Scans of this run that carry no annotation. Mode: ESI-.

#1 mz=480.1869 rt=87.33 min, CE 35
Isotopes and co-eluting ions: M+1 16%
282.2881,1000 | 281.2607,576 | 174.9616,439 | 417.4084,276 | 339.3028,217 | 361.4304,200 | 452.2520,177 | 433.1317,173 | 399.0795,158 | 355.0755,155

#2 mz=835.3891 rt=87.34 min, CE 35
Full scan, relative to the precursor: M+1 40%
726.2201,1000 | 756.4174,602 | 290.2408,569 | 791.6526,566 | 666.9578,515 | 353.8674,505 | 676.9351,395 | 792.6556,392 | 807.9462,387 | 346.2689,383

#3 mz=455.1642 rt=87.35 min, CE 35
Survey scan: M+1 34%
174.9368,1000 | 355.2025,439 | 408.2841,290 | 339.2263,185 | 409.3966,158 | 399.1715,132 | 357.2121,113 | 176.0623,97 | 356.2468,97 | 417.1035,78

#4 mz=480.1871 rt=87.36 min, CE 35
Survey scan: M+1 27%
174.9622,1000 | 399.0903,987 | 281.2946,537 | 355.1797,513 | 417.0881,502 | 339.0828,394 | 381.2586,259 | 462.2653,258 | 461.3500,254 | 311.2859,247

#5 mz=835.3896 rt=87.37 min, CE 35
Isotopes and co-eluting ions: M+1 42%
790.4457,1000 | 820.0410,233 | 808.6671,208 | 701.0833,186 | 762.4860,150 | 775.5535,122 | 507.0516,121 | 506.1507,113 | 661.1281,108 | 579.0558,99

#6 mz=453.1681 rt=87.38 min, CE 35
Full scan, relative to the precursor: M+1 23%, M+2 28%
174.9400,1000 | 355.1652,318 | 408.3818,210 | 399.0229,185 | 339.2314,129 | 176.0534,106 | 409.4642,95 | 357.2800,83 | 356.1979,77 | 417.0227,62

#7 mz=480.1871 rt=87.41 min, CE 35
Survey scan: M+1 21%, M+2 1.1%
339.3565,1000 | 282.2650,655 | 417.2117,611 | 399.0379,596 | 355.3169,418 | 175.0284,414 | 433.2713,257 | 461.4986,169 | 434.1944,165 | 435.8722,139

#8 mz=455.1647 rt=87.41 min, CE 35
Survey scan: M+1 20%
174.9750,1000 | 355.3449,348 | 408.3881,204 | 399.0739,138 | 356.3397,135 | 175.9819,133 | 357.2881,123 | 339.3112,115 | 400.0987,95 | 340.2866,84

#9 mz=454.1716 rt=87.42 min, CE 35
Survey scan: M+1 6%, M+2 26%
174.9926,1000 | 356.3313,272 | 355.2394,265 | 407.4013,217 | 399.0514,163 | 176.0375,155 | 400.1628,126 | 339.2708,84 | 340.3146,81 | 408.4425,71

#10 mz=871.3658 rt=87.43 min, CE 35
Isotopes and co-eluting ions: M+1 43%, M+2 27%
435.2554,1000 | 373.0353,518 | 539.6381,511 | 746.8185,500 | 853.7917,446 | 394.0962,437 | 829.8072,362 | 646.2175,361 | 825.7310,334 | 852.3218,292

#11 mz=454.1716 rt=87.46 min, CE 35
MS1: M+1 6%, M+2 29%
174.9686,1000 | 356.2306,387 | 176.0190,233 | 400.1264,157 | 407.3605,137 | 340.2244,122 | 355.3286,120 | 399.0994,105 | 408.3736,104 | 418.3029,74

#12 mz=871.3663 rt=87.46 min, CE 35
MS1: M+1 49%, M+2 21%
853.0758,1000 | 732.3965,958 | 823.9228,687 | 825.4868,610 | 806.2776,562 | 606.2704,558 | 497.1697,426 | 795.5582,331 | 728.9998,311 | 826.4003,294

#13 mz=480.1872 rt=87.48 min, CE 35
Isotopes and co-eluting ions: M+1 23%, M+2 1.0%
175.0126,1000 | 463.1949,843 | 339.2718,365 | 403.3366,329 | 400.2001,311 | 418.3450,294 | 435.4442,289 | 370.2392,241 | 358.1642,222 | 355.3317,198

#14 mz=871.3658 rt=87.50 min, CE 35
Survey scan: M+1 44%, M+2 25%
848.4058,1000 | 775.4759,852 | 350.1888,769 | 852.5758,540 | 763.9453,515 | 732.2915,474 | 628.9461,467 | 307.1755,423 | 741.0388,329 | 405.1501,296

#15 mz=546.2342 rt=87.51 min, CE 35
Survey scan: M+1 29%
508.1386,1000 | 339.3695,430 | 417.4272,307 | 527.8215,257 | 356.7817,188 | 502.3049,175 | 486.4194,163 | 313.3782,144 | 311.3779,142 | 518.3303,115

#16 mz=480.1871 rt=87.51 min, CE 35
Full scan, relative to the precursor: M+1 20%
340.0926,1000 | 174.9999,696 | 462.8245,455 | 463.5213,269 | 449.2114,236 | 437.4037,233 | 417.9203,223 | 337.3022,214 | 355.3362,200 | 399.0201,197

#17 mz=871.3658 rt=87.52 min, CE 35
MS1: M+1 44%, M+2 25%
836.0850,1000 | 483.4690,973 | 582.3843,820 | 454.8828,738 | 840.6192,454 | 465.2858,437 | 484.2059,375 | 614.4483,375 | 734.3690,316 | 451.5381,282

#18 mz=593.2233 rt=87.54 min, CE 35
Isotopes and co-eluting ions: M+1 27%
493.3090,1000 | 299.2057,991 | 575.3466,918 | 549.2052,693 | 574.1993,617 | 531.6708,583 | 550.4642,553 | 341.2422,548 | 308.8175,490 | 562.3609,402

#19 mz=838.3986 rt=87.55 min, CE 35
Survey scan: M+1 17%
605.3373,1000 | 508.2447,761 | 800.9439,630 | 593.3555,527 | 816.7841,492 | 692.2206,462 | 789.8643,432 | 509.2580,391 | 794.4443,320 | 819.4130,277

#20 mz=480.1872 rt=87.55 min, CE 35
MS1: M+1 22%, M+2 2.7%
463.2045,1000 | 175.0818,714 | 339.1450,492 | 356.4247,488 | 314.2301,484 | 437.0855,449 | 357.1767,448 | 331.1307,398 | 175.9707,374 | 358.4049,365

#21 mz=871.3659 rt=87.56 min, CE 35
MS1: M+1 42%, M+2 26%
558.2727,1000 | 270.2228,989 | 811.9758,818 | 733.6181,675 | 778.3566,580 | 790.1870,580 | 826.8962,540 | 728.2690,391 | 453.3095,316 | 308.0598,216

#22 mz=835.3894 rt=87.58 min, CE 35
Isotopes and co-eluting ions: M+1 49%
379.4030,1000 | 545.6561,919 | 541.2830,718 | 289.0233,693 | 329.3866,692 | 683.3504,657 | 775.6934,596 | 714.7564,514 | 773.7839,413 | 674.0439,409

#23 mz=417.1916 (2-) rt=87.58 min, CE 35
297.2733,1000 | 299.2367,807 | 355.3099,273 | 357.2089,202 | 399.3474,200 | 373.2961,165 | 311.2461,91 | 313.3216,87 | 398.7406,86 | 325.2589,70

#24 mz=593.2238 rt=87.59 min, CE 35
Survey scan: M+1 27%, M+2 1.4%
475.0474,1000 | 299.2067,622 | 577.3349,532 | 533.6561,503 | 432.0068,448 | 507.5580,446 | 175.0099,395 | 505.4164,297 | 513.6184,293 | 531.9929,276

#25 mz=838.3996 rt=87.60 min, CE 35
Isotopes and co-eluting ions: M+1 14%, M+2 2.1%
508.2106,1000 | 820.7166,655 | 774.3712,544 | 802.2510,475 | 603.5595,460 | 758.3311,453 | 739.8661,452 | 720.1285,426 | 702.1322,403 | 300.7910,393

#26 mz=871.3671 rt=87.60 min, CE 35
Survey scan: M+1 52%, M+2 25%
810.2254,1000 | 437.8252,847 | 452.1636,727 | 854.6451,691 | 836.5143,644 | 423.8366,286 | 581.8036,285 | 740.2667,178 | 812.1642,135

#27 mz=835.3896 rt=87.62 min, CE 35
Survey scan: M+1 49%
812.2371,1000 | 709.3989,452 | 793.4473,271 | 750.0402,266 | 719.3936,238 | 739.4222,230 | 673.2637,217 | 715.5846,215 | 717.5740,192 | 701.5821,190

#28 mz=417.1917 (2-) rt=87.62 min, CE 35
297.2815,1000 | 299.2924,645 | 355.3385,312 | 399.3155,268 | 357.3171,222 | 373.2982,206 | 311.3143,72 | 185.0821,69 | 327.3338,65 | 329.2672,63

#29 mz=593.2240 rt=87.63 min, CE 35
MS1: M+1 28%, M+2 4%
549.4075,1000 | 461.3532,587 | 299.0539,564 | 476.8273,456 | 450.8301,359 | 473.3787,332 | 588.0926,320 | 521.5604,272 | 285.2450,253 | 493.3356,250

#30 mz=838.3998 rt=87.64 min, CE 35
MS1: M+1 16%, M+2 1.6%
776.0785,1000 | 506.0662,701 | 820.9512,655 | 609.4469,514 | 508.2430,488 | 620.6318,443 | 580.3595,376 | 257.2913,353 | 466.2346,291 | 758.2119,281

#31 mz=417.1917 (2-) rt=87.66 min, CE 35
297.3252,1000 | 299.2771,575 | 355.2598,304 | 357.2963,203 | 399.1218,189 | 373.2444,161 | 313.2768,76 | 325.2129,57 | 273.1767,54 | 311.1843,52

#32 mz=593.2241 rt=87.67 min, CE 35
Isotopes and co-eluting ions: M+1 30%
458.4619,1000 | 474.1979,765 | 558.1861,740 | 233.2453,737 | 290.1638,712 | 365.2142,602 | 577.4580,529 | 478.4011,472 | 578.8701,431 | 557.3414,378

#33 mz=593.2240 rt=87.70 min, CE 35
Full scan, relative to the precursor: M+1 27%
575.5071,1000 | 537.6144,421 | 391.2421,421 | 576.9907,344 | 255.3145,314 | 340.0627,308 | 549.4352,273 | 552.5283,246 | 532.3585,133 | 488.0069,126

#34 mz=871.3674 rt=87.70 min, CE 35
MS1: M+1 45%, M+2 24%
829.0065,1000 | 779.8301,777 | 388.3009,591 | 855.1064,578 | 269.3074,522 | 418.7641,466 | 611.3638,446 | 805.0039,404 | 542.3067,319 | 820.5590,259

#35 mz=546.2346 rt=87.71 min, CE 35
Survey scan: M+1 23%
284.0851,1000 | 508.2952,939 | 321.1061,598 | 500.7542,246 | 269.2817,241 | 269.9392,155 | 544.4106,131

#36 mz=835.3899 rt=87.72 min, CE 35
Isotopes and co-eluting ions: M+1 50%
417.0812,1000 | 817.0462,854 | 339.2450,746 | 355.2675,488 | 818.3334,273 | 340.2640,260 | 299.1693,252 | 757.3090,187 | 716.4075,167 | 373.3107,167

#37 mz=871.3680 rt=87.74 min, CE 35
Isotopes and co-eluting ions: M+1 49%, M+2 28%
467.4963,1000 | 796.9233,661 | 722.5606,524 | 735.4064,447 | 737.5803,432 | 707.8290,273 | 723.4744,208 | 827.1973,186 | 844.7216,175 | 829.1638,146

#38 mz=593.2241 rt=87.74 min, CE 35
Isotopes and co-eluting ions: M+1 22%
175.1143,1000 | 549.6935,693 | 300.1506,588 | 533.8224,488 | 537.0651,364 | 299.2392,312 | 418.5004,312 | 342.2762,292 | 458.5015,289 | 176.0597,236

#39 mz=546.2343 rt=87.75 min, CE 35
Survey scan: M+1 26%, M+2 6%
508.1419,1000 | 500.2547,153 | 529.1645,138 | 473.7346,109 | 528.4776,79

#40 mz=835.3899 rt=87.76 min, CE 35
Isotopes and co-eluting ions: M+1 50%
339.2859,1000 | 816.7490,591 | 399.0234,586 | 416.9988,585 | 355.3628,281 | 299.2224,237 | 506.1817,231 | 369.3635,215 | 791.3889,203 | 717.5811,170

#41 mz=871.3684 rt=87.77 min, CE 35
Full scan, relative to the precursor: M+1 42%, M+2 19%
767.2969,1000 | 424.9126,667 | 639.7325,583 | 815.4164,466 | 684.4573,425 | 592.8702,309 | 829.3821,276 | 761.1196,258 | 491.5172,236 | 498.3838,161

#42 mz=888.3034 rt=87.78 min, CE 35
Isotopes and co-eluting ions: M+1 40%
828.3369,1000 | 768.1054,290 | 827.7281,260 | 586.1960,44 | 526.0080,42

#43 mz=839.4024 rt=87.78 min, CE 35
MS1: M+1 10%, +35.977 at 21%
507.2188,1000 | 779.4737,501 | 508.0471,266 | 619.5466,256 | 479.0931,195 | 510.1849,177 | 767.0414,171 | 663.3911,135 | 506.4053,96 | 822.4327,95

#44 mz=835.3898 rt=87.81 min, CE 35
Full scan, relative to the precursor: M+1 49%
417.1636,1000 | 339.2017,987 | 816.6901,635 | 355.1602,313 | 398.7300,280 | 325.2461,201 | 399.3589,173 | 506.0689,147 | 295.3378,145 | 592.7703,143

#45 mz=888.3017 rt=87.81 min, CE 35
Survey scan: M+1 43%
828.1160,1000 | 768.2060,220

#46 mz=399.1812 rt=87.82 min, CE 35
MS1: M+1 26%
356.2942,1000 | 328.3076,85 | 338.1603,79 | 381.3534,61 | 296.3248,56 | 326.2413,47 | 340.3311,46 | 210.2624,46 | 382.3992,44

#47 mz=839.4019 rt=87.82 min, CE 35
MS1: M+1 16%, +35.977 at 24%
821.1319,1000 | 494.1860,847 | 763.9637,680 | 507.9844,585 | 731.0779,561 | 666.1899,534 | 446.4492,526 | 725.7990,427 | 732.1766,385 | 794.0806,322

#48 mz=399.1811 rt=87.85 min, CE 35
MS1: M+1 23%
355.2122,1000 | 327.2921,81 | 339.1819,79 | 325.2390,64 | 208.9724,57 | 337.3243,49 | 295.2808,45

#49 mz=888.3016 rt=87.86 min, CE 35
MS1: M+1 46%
828.2324,1000 | 768.2624,252 | 827.6191,172 | 526.0950,60

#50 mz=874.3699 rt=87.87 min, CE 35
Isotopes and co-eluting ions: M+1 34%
852.4297,1000 | 617.1987,828 | 728.4966,447 | 593.8001,298 | 631.5281,292 | 473.8524,267 | 543.4734,224 | 497.0980,200 | 814.3553,198 | 786.4803,164

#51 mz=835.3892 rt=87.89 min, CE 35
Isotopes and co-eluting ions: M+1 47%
719.6583,1000 | 753.6242,922 | 707.0976,906 | 506.5091,888 | 675.4799,771 | 445.1444,574 | 791.4704,503 | 668.0395,358 | 790.3776,303 | 575.5445,251

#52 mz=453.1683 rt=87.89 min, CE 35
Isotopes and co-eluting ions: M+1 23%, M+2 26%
174.9712,1000 | 355.2964,483 | 399.1645,204 | 339.2767,176 | 407.4327,134 | 417.0899,95 | 313.2885,67 | 357.2094,57 | 381.2873,51 | 311.2556,42

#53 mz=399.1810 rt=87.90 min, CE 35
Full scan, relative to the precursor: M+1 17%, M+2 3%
355.2708,1000 | 327.2801,98 | 339.3150,71 | 381.2843,66 | 209.0724,51 | 295.3215,49 | 337.2966,45 | 371.1976,44 | 299.3061,41

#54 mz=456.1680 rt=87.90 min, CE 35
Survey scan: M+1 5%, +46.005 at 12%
174.9781,1000 | 356.1895,450 | 176.0333,276 | 340.2474,196 | 400.1278,178 | 312.2661,137 | 370.3423,128 | 409.3264,100 | 358.4191,95 | 176.9592,92

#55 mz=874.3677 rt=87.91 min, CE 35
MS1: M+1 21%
814.2980,1000 | 717.8718,474 | 855.2927,427 | 846.1517,273 | 448.9629,260 | 368.0293,226 | 829.6235,151 | 854.3073,140 | 482.3622,125 | 685.8849,122

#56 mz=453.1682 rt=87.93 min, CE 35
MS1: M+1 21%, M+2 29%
175.0045,1000 | 355.2701,485 | 407.3554,196 | 339.2930,171 | 399.0338,167 | 417.2547,105 | 313.2295,98 | 357.3320,63 | 311.3008,54 | 381.2930,47

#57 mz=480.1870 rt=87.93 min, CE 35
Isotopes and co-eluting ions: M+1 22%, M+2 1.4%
174.9567,1000 | 355.2777,921 | 339.1971,846 | 417.1839,663 | 399.1255,624 | 357.3463,208 | 369.1245,185 | 433.2083,151 | 311.2958,147 | 419.0651,121

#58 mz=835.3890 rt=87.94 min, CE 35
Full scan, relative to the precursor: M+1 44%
506.0110,1000 | 790.6350,706 | 506.9803,329 | 777.2581,240 | 791.6164,189 | 632.6576,187 | 775.4849,175 | 818.8608,159 | 776.5717,155 | 485.9503,155

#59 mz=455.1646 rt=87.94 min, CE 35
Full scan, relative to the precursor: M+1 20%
174.9872,1000 | 355.2609,379 | 399.1509,183 | 408.3174,167 | 339.1898,153 | 356.2710,101 | 176.0608,96 | 357.2641,76 | 417.1120,56 | 400.1606,49

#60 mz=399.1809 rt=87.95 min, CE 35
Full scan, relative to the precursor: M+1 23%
355.2040,1000 | 381.2777,94 | 325.2528,58 | 337.3463,57 | 327.3079,56 | 208.9605,51 | 339.2932,50

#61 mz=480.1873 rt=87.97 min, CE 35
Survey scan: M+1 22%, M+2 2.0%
355.3316,1000 | 399.0260,661 | 339.2625,619 | 175.0297,570 | 417.0759,280 | 461.4345,244 | 337.6735,173 | 311.3193,165 | 452.1700,124 | 357.2665,108

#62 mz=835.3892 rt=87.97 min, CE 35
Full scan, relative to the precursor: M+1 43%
506.1358,1000 | 790.3503,546 | 705.5504,391 | 793.7075,380 | 507.3766,373 | 621.7890,327 | 758.3604,326 | 791.8649,318 | 792.7858,306 | 799.1577,260

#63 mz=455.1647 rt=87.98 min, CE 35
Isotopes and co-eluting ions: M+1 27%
174.9767,1000 | 355.2806,381 | 408.3117,204 | 399.0056,191 | 356.3111,145 | 175.9844,133 | 339.1388,129 | 400.1527,120 | 313.2375,91 | 357.2636,83

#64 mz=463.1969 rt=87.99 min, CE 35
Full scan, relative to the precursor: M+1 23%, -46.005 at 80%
447.3360,1000 | 295.2840,826 | 448.4002,346 | 445.4947,312 | 446.2220,242 | 418.3028,232 | 400.2308,208 | 430.8253,139 | 208.9832,128 | 383.1924,106

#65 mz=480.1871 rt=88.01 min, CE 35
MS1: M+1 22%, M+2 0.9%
255.2504,1000 | 174.9997,811 | 339.2461,544 | 355.2821,390 | 398.9947,344 | 281.1180,218 | 417.2313,213 | 461.5470,185 | 433.3824,148 | 357.3066,146

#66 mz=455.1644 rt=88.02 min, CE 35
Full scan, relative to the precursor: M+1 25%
174.9386,1000 | 355.2302,439 | 408.3687,230 | 399.0196,176 | 339.1439,162 | 357.2931,116 | 356.2259,103 | 176.0287,100 | 409.3929,89 | 417.1435,77

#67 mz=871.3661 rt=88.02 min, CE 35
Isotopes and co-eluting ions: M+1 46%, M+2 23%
826.4073,1000 | 827.4747,884 | 854.1408,871 | 853.4621,685 | 756.7012,666 | 281.1253,655 | 496.0903,616 | 795.2510,487 | 515.4012,477 | 716.4977,359

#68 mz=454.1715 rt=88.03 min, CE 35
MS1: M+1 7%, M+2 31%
174.9376,1000 | 407.3736,286 | 355.1693,255 | 356.3338,207 | 399.1017,182 | 408.3514,151 | 175.9648,141 | 339.1685,103 | 400.1162,89 | 417.0439,80

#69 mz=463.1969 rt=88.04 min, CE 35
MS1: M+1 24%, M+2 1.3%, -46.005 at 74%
295.3255,1000 | 447.4868,764 | 419.9969,442 | 445.5123,318 | 446.7060,237 | 448.4891,179 | 428.3641,176 | 296.3290,169 | 449.4744,163 | 340.7419,97

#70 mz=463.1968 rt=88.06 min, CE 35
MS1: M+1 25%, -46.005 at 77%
295.3175,1000 | 447.3210,745 | 417.1032,571 | 445.4519,561 | 448.4656,444 | 175.0453,228 | 431.1574,193 | 373.2514,178 | 446.4356,127 | 255.0406,124

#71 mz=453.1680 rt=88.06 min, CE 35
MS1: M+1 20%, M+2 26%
175.0161,1000 | 407.3716,493 | 356.3079,486 | 408.3152,482 | 176.0038,384 | 400.0602,250 | 340.2803,167 | 355.2928,129 | 418.0484,113 | 314.3083,77

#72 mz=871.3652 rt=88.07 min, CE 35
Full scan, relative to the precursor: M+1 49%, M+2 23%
695.9444,1000 | 853.4861,685 | 824.4304,679 | 547.5847,539 | 852.7466,502 | 769.0169,464 | 591.7697,433 | 827.0791,389 | 851.9083,378 | 828.7680,374

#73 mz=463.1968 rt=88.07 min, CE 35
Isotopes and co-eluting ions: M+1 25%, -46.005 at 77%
447.5028,1000 | 295.2166,730 | 445.3092,516 | 346.3931,309 | 296.2927,274 | 418.0173,240 | 420.3901,220 | 449.3993,220 | 448.4652,202 | 402.3497,201

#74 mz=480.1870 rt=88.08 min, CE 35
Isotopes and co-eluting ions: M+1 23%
463.2063,1000 | 434.8323,792 | 175.0631,730 | 175.9033,370 | 450.3250,354 | 443.3687,333 | 449.1006,328 | 435.7241,315 | 462.1660,297 | 437.4693,293

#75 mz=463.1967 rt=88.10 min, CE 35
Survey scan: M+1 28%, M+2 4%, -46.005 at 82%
447.3952,1000 | 295.3003,870 | 416.8921,464 | 445.4023,417 | 339.2943,338 | 446.3093,306 | 174.9261,287 | 448.4579,259 | 419.3457,257 | 399.0901,256

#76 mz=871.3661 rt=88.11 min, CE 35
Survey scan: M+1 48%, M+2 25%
797.2354,1000 | 618.5717,843 | 504.0298,787 | 764.0168,592 | 810.7934,527 | 273.7041,445 | 824.2245,430 | 728.2203,430 | 725.1527,407 | 839.4102,405

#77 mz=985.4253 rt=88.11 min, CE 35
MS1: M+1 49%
727.3513,1000 | 449.0035,636 | 647.3160,448 | 683.3139,442 | 743.6821,396 | 485.3341,263 | 405.0979,235 | 742.9536,193 | 431.0816,192 | 899.2653,160

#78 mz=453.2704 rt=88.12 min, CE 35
174.9460,1000 | 407.3466,824 | 355.3180,473 | 399.1009,191 | 339.3063,143 | 417.1526,84 | 313.2391,71 | 357.1880,71 | 311.3209,60 | 381.2404,51

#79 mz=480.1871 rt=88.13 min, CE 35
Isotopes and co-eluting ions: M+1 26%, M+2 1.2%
255.2308,1000 | 463.2124,626 | 434.8984,225 | 339.3275,215 | 452.2516,207 | 413.4127,159 | 391.4331,132 | 461.1738,131 | 445.5467,92 | 458.9619,85

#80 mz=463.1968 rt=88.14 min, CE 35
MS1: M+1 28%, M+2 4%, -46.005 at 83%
447.3364,1000 | 445.2688,969 | 295.3006,808 | 417.3316,296 | 448.5305,257 | 431.2266,241 | 419.2444,208 | 355.3963,182 | 444.4348,114 | 446.5449,94

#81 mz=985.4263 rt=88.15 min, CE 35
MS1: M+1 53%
727.3462,1000 | 485.2227,564 | 743.3555,488 | 683.3560,448 | 691.3835,292 | 603.6843,178 | 478.4976,169 | 449.1490,160 | 941.4376,114 | 515.9114,111

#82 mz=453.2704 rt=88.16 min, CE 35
407.4243,1000 | 174.9803,920 | 355.2285,396 | 399.1607,227 | 339.2814,157 | 313.2286,90 | 417.2220,85 | 435.0002,72 | 311.3048,50 | 381.2783,48

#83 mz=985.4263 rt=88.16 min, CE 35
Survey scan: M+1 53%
727.8248,1000 | 484.9919,430 | 726.3549,387 | 654.4095,383 | 684.5807,306 | 743.2273,290 | 405.2059,273 | 906.5508,256 | 486.0521,255 | 954.0226,245

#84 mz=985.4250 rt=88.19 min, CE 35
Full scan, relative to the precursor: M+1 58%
485.1297,1000 | 727.2162,954 | 743.2098,241 | 689.1111,200 | 683.3477,199 | 344.4118,193 | 466.8278,189 | 707.3204,186 | 449.2706,167 | 699.3046,139

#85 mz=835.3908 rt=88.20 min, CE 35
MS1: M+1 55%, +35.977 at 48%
782.5272,1000 | 307.8540,836 | 789.2464,663 | 443.4460,654 | 533.5748,562 | 774.4241,556 | 313.0327,449 | 669.2173,433 | 817.7624,430 | 791.7291,346

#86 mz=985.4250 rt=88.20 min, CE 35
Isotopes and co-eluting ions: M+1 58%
743.2593,1000 | 683.5224,671 | 485.2695,653 | 728.2365,632 | 727.3138,573 | 430.9612,454 | 744.2943,426 | 681.5406,363 | 642.4061,239 | 466.9744,229

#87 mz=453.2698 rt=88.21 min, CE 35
407.4102,1000 | 174.9281,707 | 355.2196,284 | 398.9963,161 | 339.2632,96 | 435.0918,59 | 313.1616,57 | 417.1812,56 | 357.2438,51 | 381.3207,44

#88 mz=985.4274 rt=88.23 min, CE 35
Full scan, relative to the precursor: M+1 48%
728.1853,1000 | 485.2031,708 | 743.2439,308 | 924.0298,304 | 405.3369,286 | 727.2103,269 | 432.2337,255 | 486.1906,248 | 449.3983,207 | 684.2881,199

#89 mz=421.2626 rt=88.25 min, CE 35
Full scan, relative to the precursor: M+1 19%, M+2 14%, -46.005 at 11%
377.4670,1000 | 403.3032,439 | 325.3029,439 | 357.2409,270 | 375.1886,245 | 339.2820,244 | 209.0729,231 | 211.2166,168 | 362.1956,97 | 321.8546,94

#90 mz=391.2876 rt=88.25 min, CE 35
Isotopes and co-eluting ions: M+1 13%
345.3490,1000 | 373.3428,491 | 327.4008,164 | 344.7127,94 | 299.2755,83 | 347.1680,70 | 337.4053,46

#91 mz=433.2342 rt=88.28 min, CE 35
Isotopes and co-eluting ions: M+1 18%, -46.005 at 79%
387.2869,1000 | 415.3299,187 | 369.4236,95 | 389.2530,69 | 153.0242,60

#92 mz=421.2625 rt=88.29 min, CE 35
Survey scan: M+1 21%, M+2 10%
377.2826,1000 | 209.1355,392 | 357.3811,312 | 403.4863,310 | 375.1186,269 | 325.2885,181 | 211.1256,173 | 339.3008,162 | 359.4109,97 | 197.1814,87

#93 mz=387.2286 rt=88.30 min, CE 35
341.2114,1000 | 371.3374,344 | 369.2654,236 | 316.3865,200 | 344.3656,191 | 207.0735,177 | 290.2521,129 | 343.3363,123 | 315.2007,113 | 331.4007,102

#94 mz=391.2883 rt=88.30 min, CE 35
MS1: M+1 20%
345.1782,1000 | 373.4066,483 | 327.3018,125 | 372.7913,60 | 337.2019,54 | 299.3250,47 | 346.9993,46

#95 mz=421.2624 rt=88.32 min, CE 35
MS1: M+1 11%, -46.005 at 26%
377.2841,1000 | 403.4229,363 | 357.4240,254 | 209.1439,234 | 339.3383,144 | 375.1494,138 | 325.3307,125 | 359.3150,102 | 341.2093,54 | 389.1273,47

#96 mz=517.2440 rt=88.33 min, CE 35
499.4684,1000 | 473.3464,743 | 448.2231,699 | 463.4451,412 | 396.7962,195 | 471.0760,184 | 187.0516,174 | 457.1749,168 | 421.1387,139 | 412.9968,138

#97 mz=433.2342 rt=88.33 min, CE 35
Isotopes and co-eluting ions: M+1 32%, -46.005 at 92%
387.3167,1000 | 369.3039,205 | 389.3411,65 | 415.3234,61 | 397.3106,58 | 152.9933,56 | 401.2290,49

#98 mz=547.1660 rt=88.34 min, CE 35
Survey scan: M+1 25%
515.2493,1000 | 511.5709,407 | 373.1178,347 | 529.2570,324 | 500.7375,269 | 501.4277,234 | 431.1151,194 | 241.1610,175 | 240.2048,171 | 493.6848,170

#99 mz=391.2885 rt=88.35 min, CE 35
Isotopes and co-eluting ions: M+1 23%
345.3066,1000 | 373.3554,796 | 327.3331,226 | 374.7436,120 | 347.2708,113 | 371.1330,60 | 355.1651,53 | 337.3267,42

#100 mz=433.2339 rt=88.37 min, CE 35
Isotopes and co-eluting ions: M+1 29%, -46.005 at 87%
387.3120,1000 | 369.4412,86 | 415.3806,66 | 152.9599,44

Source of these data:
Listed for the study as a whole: Petroselinum crispum, blank sample
Mass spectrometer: LTQ-FT (Thermo Fisher Scientific)
Sample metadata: tissue: root; organism: Petroselinum crispum; treatment: cultivation shelf grown, 34S labeled; cultivar: Paramount
Study: LC-MS analysis of parsley
Accession: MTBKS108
